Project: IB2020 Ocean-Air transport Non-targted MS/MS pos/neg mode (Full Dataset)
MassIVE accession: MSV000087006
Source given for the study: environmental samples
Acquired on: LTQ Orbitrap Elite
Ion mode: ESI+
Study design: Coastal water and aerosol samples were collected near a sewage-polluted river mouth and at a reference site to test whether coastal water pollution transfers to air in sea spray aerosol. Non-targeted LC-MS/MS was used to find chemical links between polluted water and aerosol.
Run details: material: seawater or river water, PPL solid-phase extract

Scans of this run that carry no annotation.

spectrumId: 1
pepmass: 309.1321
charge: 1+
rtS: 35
productMz: [54.001, 63.053, 80.947, 82.944, 96.921, 118.094, 164.920, 166.915, 180.894, 309.128]
y: [1, 1, 100, 32, 8, 1, 8, 5, 7, 22]

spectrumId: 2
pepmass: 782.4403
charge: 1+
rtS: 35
productMz: [80.947, 82.944, 96.921, 138.906, 140.903, 196.864, 198.861, 200.858, 254.822, 256.819, 258.816, 260.813, 310.757, 312.781, 314.778, 316.774, 318.771, 370.739, 372.736, 374.732, 376.727, 428.699, 430.694, 432.690, 434.685, 488.653, 490.650]
y: [24, 8, 1, 3, 2, 23, 27, 6, 60, 100, 38, 2, 1, 13, 34, 20, 3, 7, 31, 24, 4, 3, 12, 14, 4, 3, 4]

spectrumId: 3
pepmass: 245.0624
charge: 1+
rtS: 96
productMz: [111.043, 146.081, 157.101, 170.081, 171.080, 171.117, 185.095, 187.057, 189.090, 199.074, 199.111, 203.069, 217.097, 227.107, 227.143, 245.062]
y: [1, 1, 1, 1, 1, 1, 1, 2, 1, 1, 1, 1, 1, 1, 1, 100]

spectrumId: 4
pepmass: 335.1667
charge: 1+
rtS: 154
productMz: [85.028, 185.026, 203.036, 243.102, 246.112, 251.046, 257.090, 259.107, 271.101, 273.123, 275.101, 285.085, 289.116, 289.153, 290.102, 290.138, 291.133, 299.104, 300.086, 303.097, 303.133, 307.131, 317.073, 317.112, 317.143, 318.096, 318.133, 335.163]
y: [1, 1, 1, 1, 1, 1, 1, 1, 1, 1, 2, 1, 3, 1, 1, 1, 2, 1, 1, 2, 4, 2, 1, 10, 9, 1, 1, 100]

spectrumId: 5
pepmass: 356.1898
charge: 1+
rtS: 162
productMz: [56.914, 91.987, 94.895, 117.896, 124.949, 199.151, 203.246, 226.191, 232.933, 239.049, 305.150]
y: [76, 100, 82, 83, 80, 87, 98, 78, 76, 78, 96]

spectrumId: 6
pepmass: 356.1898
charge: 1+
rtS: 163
productMz: [88.085, 95.964, 185.145, 186.002, 206.101, 221.207, 221.258, 262.270, 275.090, 309.308, 356.186]
y: [5, 4, 5, 6, 5, 5, 6, 5, 6, 5, 100]

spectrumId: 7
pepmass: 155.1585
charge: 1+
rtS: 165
productMz: [91.054, 92.060, 93.066, 109.064, 121.097, 155.158]
y: [16, 26, 1, 1, 72, 100]

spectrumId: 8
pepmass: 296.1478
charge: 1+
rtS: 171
productMz: [111.080, 149.095, 160.075, 165.090, 190.121, 191.105, 192.101, 208.132, 218.116, 222.112, 223.131, 232.097, 232.132, 234.112, 236.090, 238.106, 250.107, 250.142, 254.137, 260.090, 260.126, 264.083, 264.120, 278.066, 278.102, 278.137, 278.174, 296.149]
y: [1, 3, 2, 5, 1, 4, 5, 3, 1, 2, 2, 1, 3, 1, 2, 5, 4, 23, 4, 1, 1, 1, 2, 1, 6, 4, 1, 100]

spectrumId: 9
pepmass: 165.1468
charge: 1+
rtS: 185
productMz: [119.084, 123.079, 131.085, 137.059, 137.095, 147.080, 165.145]
y: [1, 1, 1, 1, 1, 1, 100]

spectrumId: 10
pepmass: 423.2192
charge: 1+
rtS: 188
productMz: [262.132, 317.102, 331.120, 333.141, 341.102, 341.139, 345.101, 345.141, 349.134, 359.116, 359.155, 361.127, 361.171, 363.119, 363.157, 373.098, 373.136, 377.129, 377.171, 378.153, 379.137, 387.106, 387.156, 391.108, 391.147, 405.118, 405.168, 406.149]
y: [16, 15, 14, 14, 14, 14, 24, 18, 23, 38, 25, 24, 21, 24, 24, 15, 18, 59, 28, 15, 20, 26, 34, 25, 38, 93, 100, 22]

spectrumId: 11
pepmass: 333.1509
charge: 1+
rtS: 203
productMz: [316.189, 333.150]
y: [1, 100]

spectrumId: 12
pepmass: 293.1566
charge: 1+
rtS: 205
productMz: [105.033, 127.130, 153.109, 171.120, 172.123, 262.106, 275.146, 293.156]
y: [3, 1, 2, 88, 7, 1, 5, 100]

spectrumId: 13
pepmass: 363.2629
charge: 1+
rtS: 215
productMz: [363.201, 363.262]
y: [16, 100]

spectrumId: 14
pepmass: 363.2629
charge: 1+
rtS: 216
productMz: [318.132, 332.110, 345.140, 346.126, 346.163, 363.262]
y: [1, 1, 1, 1, 1, 100]

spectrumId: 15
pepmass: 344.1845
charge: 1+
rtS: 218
productMz: [58.065, 60.080, 148.111, 149.114, 158.072, 159.080, 160.088, 176.082, 200.972, 204.077, 205.081, 216.967, 224.972, 238.988, 243.100, 256.998, 266.983, 284.993, 285.996, 298.111, 299.142, 316.120, 327.129, 344.184]
y: [2, 2, 21, 1, 34, 14, 6, 1, 6, 20, 1, 5, 1, 7, 1, 2, 2, 45, 2, 1, 1, 1, 1, 100]

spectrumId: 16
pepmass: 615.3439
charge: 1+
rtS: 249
productMz: [614.340, 615.342]
y: [19, 100]

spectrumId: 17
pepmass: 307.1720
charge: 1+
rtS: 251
productMz: [85.083, 105.033, 153.110, 185.136, 186.139, 275.146, 307.172]
y: [2, 1, 2, 100, 8, 1, 69]

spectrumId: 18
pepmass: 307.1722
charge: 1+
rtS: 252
productMz: [85.083, 105.033, 153.110, 185.136, 186.139, 275.146, 307.172]
y: [1, 1, 2, 100, 8, 1, 71]

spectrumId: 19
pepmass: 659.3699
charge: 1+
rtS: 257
productMz: [473.425, 659.368]
y: [1, 100]

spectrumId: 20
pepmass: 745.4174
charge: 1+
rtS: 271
productMz: [745.414]
y: [100]

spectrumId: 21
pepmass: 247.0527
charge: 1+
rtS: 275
productMz: [159.080, 159.117, 173.095, 173.132, 176.107, 187.074, 187.110, 201.089, 201.127, 202.122, 205.121, 215.082, 219.059, 219.078, 219.100, 219.119, 219.137, 227.049, 229.085, 229.099, 229.119, 229.192, 232.088, 232.124, 238.197, 241.065, 247.052]
y: [1, 1, 1, 1, 1, 1, 1, 1, 2, 1, 1, 1, 1, 1, 1, 1, 1, 2, 1, 1, 2, 3, 1, 1, 2, 1, 100]

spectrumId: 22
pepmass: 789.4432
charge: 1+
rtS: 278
productMz: [789.440, 789.563, 789.621]
y: [100, 4, 4]

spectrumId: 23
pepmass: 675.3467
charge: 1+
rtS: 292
productMz: [176.106, 177.110, 206.116, 216.100, 234.111, 293.148, 601.344, 602.348, 603.349, 675.344]
y: [28, 4, 3, 1, 3, 1, 23, 13, 2, 100]

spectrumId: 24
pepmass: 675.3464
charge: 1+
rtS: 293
productMz: [176.106, 177.111, 206.116, 216.102, 234.111, 293.150, 601.344, 602.347, 675.344]
y: [21, 2, 2, 1, 2, 1, 23, 9, 100]

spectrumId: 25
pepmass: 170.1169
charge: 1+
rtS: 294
productMz: [73.992, 74.989, 76.079, 79.054, 83.085, 93.069, 97.100, 100.852, 100.978, 107.085, 109.101, 115.054, 124.083, 124.111, 125.095, 128.070, 135.080, 138.000, 142.064, 142.073, 142.122, 149.188, 149.988, 152.106, 153.090, 155.085, 170.117]
y: [4, 4, 4, 10, 16, 5, 36, 4, 5, 48, 9, 5, 8, 24, 70, 8, 47, 19, 10, 8, 58, 4, 4, 36, 37, 35, 100]

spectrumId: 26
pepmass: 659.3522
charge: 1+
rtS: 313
productMz: [176.106, 177.110, 206.116, 234.111, 585.350, 586.353, 587.355, 659.350]
y: [25, 4, 4, 4, 21, 10, 2, 100]

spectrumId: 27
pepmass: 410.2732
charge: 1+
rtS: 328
productMz: [95.048, 188.907, 215.126, 259.152, 301.142, 303.177, 311.161, 329.171, 332.146, 333.135, 336.140, 338.184, 347.144, 347.205, 350.157, 360.140, 365.153, 374.156, 374.192, 374.228, 375.139, 378.117, 378.150, 378.188, 382.168, 392.164, 392.206, 393.148]
y: [3, 8, 100, 16, 6, 10, 6, 4, 5, 4, 4, 9, 7, 38, 6, 6, 5, 4, 7, 4, 6, 6, 7, 5, 5, 7, 9, 6]

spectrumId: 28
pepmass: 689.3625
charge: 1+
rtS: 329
productMz: [156.101, 176.106, 177.110, 201.112, 206.117, 215.126, 216.101, 234.111, 235.114, 293.150, 601.345, 602.347, 689.360]
y: [1, 44, 5, 2, 5, 1, 1, 4, 1, 1, 34, 11, 100]

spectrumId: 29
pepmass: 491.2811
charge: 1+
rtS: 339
productMz: [95.048, 107.084, 109.064, 135.079, 137.058, 139.074, 149.094, 161.095, 163.074, 163.109, 175.110, 203.105, 215.105, 227.104, 247.093, 273.109, 275.124, 385.161, 399.176, 413.155, 427.171, 445.181, 447.194, 455.199, 459.158, 473.162, 473.210, 491.283]
y: [5, 5, 7, 5, 5, 5, 5, 5, 5, 5, 4, 5, 4, 4, 4, 4, 5, 5, 4, 5, 7, 4, 4, 5, 7, 12, 11, 100]

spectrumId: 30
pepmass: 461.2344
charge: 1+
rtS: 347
productMz: [119.084, 177.089, 236.852, 238.849, 281.150, 337.141, 337.179, 379.187, 392.337, 397.197, 399.174, 415.172, 417.186, 425.192, 443.158, 443.213, 461.232]
y: [1, 1, 1, 2, 1, 1, 1, 1, 1, 1, 1, 1, 1, 1, 1, 1, 100]

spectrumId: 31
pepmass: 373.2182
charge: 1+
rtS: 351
productMz: [373.166, 373.217]
y: [3, 100]

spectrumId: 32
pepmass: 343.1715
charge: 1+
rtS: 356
productMz: [343.171]
y: [100]

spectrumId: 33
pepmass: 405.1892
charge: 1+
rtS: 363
productMz: [217.120, 267.135, 281.114, 281.151, 295.131, 295.164, 299.126, 299.162, 313.141, 313.172, 323.161, 327.121, 327.157, 331.151, 341.173, 343.150, 343.184, 345.136, 345.167, 359.146, 359.183, 361.160, 369.166, 373.122, 373.166, 387.133, 387.176, 405.191]
y: [4, 4, 4, 6, 5, 5, 4, 6, 5, 6, 5, 4, 8, 4, 10, 4, 5, 7, 8, 6, 12, 6, 11, 7, 5, 7, 18, 100]

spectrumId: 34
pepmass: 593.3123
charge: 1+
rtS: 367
productMz: [62.994, 81.976, 98.884, 107.085, 109.064, 123.080, 145.101, 149.095, 151.073, 161.096, 172.088, 185.131, 191.106, 205.086, 215.105, 219.138, 221.906, 233.118, 252.303, 298.152, 390.181, 399.192, 402.169, 412.774, 494.208, 526.186, 575.357, 593.311]
y: [1, 1, 1, 1, 1, 1, 1, 1, 1, 1, 1, 1, 1, 1, 2, 1, 1, 2, 1, 1, 1, 1, 1, 1, 1, 1, 2, 100]

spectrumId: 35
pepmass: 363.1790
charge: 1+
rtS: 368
productMz: [165.090, 175.111, 181.085, 215.105, 217.121, 243.100, 243.136, 257.115, 257.151, 267.136, 271.131, 271.167, 275.125, 281.152, 285.109, 285.147, 299.127, 299.163, 303.122, 303.158, 317.138, 317.174, 327.158, 331.116, 331.154, 345.131, 345.168, 363.174]
y: [5, 4, 5, 5, 5, 5, 7, 4, 7, 5, 6, 8, 5, 6, 6, 9, 5, 17, 5, 12, 5, 17, 11, 5, 4, 9, 24, 100]

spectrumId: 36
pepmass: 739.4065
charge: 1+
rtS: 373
productMz: [739.404, 739.518]
y: [100, 3]

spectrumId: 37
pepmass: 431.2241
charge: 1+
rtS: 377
productMz: [109.064, 135.080, 149.095, 161.095, 185.131, 187.111, 189.090, 191.105, 215.105, 325.177, 339.157, 343.188, 353.171, 357.167, 367.150, 367.187, 371.146, 371.185, 385.160, 385.199, 387.173, 395.179, 399.138, 399.178, 413.148, 413.195, 413.232, 431.218]
y: [2, 2, 2, 2, 2, 2, 2, 2, 2, 2, 2, 2, 2, 2, 2, 3, 2, 3, 2, 4, 4, 2, 3, 2, 4, 5, 2, 100]

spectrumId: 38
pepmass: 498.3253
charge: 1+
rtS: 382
productMz: [129.025, 130.954, 131.069, 133.085, 152.845, 175.110, 199.132, 201.111, 215.126, 215.857, 229.142, 230.144, 245.138, 250.082, 256.104, 289.166, 303.967, 480.166, 480.280]
y: [3, 2, 3, 4, 3, 3, 6, 6, 100, 3, 24, 4, 4, 3, 3, 4, 3, 5, 3]

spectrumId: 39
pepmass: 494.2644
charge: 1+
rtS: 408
productMz: [93.067, 95.046, 96.078, 96.084, 97.081, 108.078, 109.062, 109.098, 110.094, 119.083, 121.098, 136.073, 147.114, 161.132, 163.111, 187.147, 190.120, 205.157, 225.162, 269.190, 283.204, 302.246, 378.277, 379.280, 396.287, 397.291, 476.253, 494.264]
y: [2, 6, 100, 25, 4, 2, 2, 2, 2, 2, 2, 3, 3, 2, 2, 3, 2, 4, 2, 2, 4, 4, 16, 3, 39, 8, 6, 44]

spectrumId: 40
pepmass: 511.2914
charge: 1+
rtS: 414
productMz: [95.085, 109.064, 119.084, 120.950, 123.079, 135.080, 137.058, 145.100, 167.068, 173.096, 175.110, 177.125, 187.109, 189.089, 191.106, 216.077, 229.156, 247.167, 271.129, 276.194, 409.163, 447.316, 457.302, 475.197, 475.314, 493.222, 493.281, 511.292]
y: [1, 1, 1, 1, 1, 2, 1, 1, 1, 1, 1, 1, 1, 1, 1, 2, 2, 3, 2, 3, 1, 2, 6, 2, 41, 1, 8, 100]

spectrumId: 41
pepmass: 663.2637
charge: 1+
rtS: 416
productMz: [214.158, 229.181, 230.186, 256.205, 477.343, 491.360, 492.363, 619.271, 620.274, 663.256]
y: [6, 7, 1, 2, 2, 100, 31, 47, 15, 9]

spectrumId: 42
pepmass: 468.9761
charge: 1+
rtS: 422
productMz: [169.012, 174.067, 175.074, 186.015, 300.970, 324.061, 326.949, 342.071, 468.975]
y: [5, 11, 5, 2, 1, 1, 1, 1, 100]

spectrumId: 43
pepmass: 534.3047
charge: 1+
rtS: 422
productMz: [222.147, 516.292, 534.297]
y: [1, 1, 100]

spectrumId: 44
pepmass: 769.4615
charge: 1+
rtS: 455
productMz: [59.914, 65.017, 73.018, 86.025, 86.097, 137.956, 175.037, 184.072, 246.126, 249.839, 344.231, 517.406, 561.031, 673.411, 674.410, 691.425, 692.426, 709.436, 710.440, 727.435, 733.436, 751.454, 752.442, 769.457]
y: [1, 1, 1, 1, 1, 1, 1, 1, 1, 1, 1, 1, 1, 2, 1, 11, 5, 45, 24, 1, 1, 5, 2, 100]

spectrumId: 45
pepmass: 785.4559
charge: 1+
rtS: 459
productMz: [79.053, 80.944, 84.027, 98.095, 110.095, 113.018, 217.153, 231.192, 258.773, 267.910, 375.262, 506.371, 653.377, 658.139, 671.393, 672.391, 689.410, 690.411, 707.422, 708.424, 725.431, 726.434, 726.544, 727.426, 749.422, 767.438, 768.444, 785.453]
y: [1, 1, 1, 2, 2, 1, 1, 1, 1, 1, 1, 1, 1, 1, 2, 3, 7, 7, 19, 16, 52, 45, 1, 1, 2, 10, 9, 100]

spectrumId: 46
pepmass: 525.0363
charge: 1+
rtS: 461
productMz: [58.981, 109.064, 109.101, 112.135, 132.018, 133.101, 135.042, 142.001, 148.017, 149.096, 157.101, 160.012, 175.035, 177.089, 205.121, 216.039, 229.182, 230.185, 245.136, 284.013, 297.146, 312.132, 441.137, 481.217, 489.211, 510.314, 525.035]
y: [1, 1, 1, 1, 1, 1, 1, 1, 1, 1, 1, 1, 1, 1, 1, 1, 1, 1, 1, 1, 1, 1, 1, 1, 1, 1, 100]

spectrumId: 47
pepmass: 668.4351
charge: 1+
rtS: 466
productMz: [85.873, 86.863, 109.139, 133.178, 139.063, 156.101, 161.022, 176.199, 184.071, 238.178, 248.791, 312.216, 313.742, 429.372, 435.169, 444.345, 448.445, 481.836, 500.365, 510.810, 512.612, 518.381, 536.391, 559.328, 650.412, 668.432]
y: [2, 1, 2, 2, 1, 3, 2, 1, 4, 2, 1, 2, 2, 2, 1, 2, 2, 2, 5, 2, 2, 24, 64, 2, 3, 100]

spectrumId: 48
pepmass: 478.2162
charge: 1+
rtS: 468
productMz: [112.111, 113.114, 238.215, 332.293, 350.303, 351.306, 478.213]
y: [100, 1, 9, 5, 49, 2, 14]

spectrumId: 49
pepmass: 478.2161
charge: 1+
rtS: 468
productMz: [112.111, 194.189, 238.215, 332.293, 350.303, 478.215]
y: [100, 1, 9, 5, 52, 14]

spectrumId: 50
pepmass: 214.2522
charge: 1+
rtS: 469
productMz: [211.053, 214.251]
y: [3, 100]

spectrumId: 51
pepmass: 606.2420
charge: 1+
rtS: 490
productMz: [110.928, 184.074, 205.122, 216.941, 224.146, 229.181, 256.206, 272.971, 340.946, 352.297, 380.181, 423.277, 423.336, 434.339, 435.347, 478.328, 554.542, 570.353, 606.239]
y: [1, 3, 2, 2, 2, 11, 5, 2, 2, 1, 1, 2, 1, 2, 2, 29, 1, 8, 100]
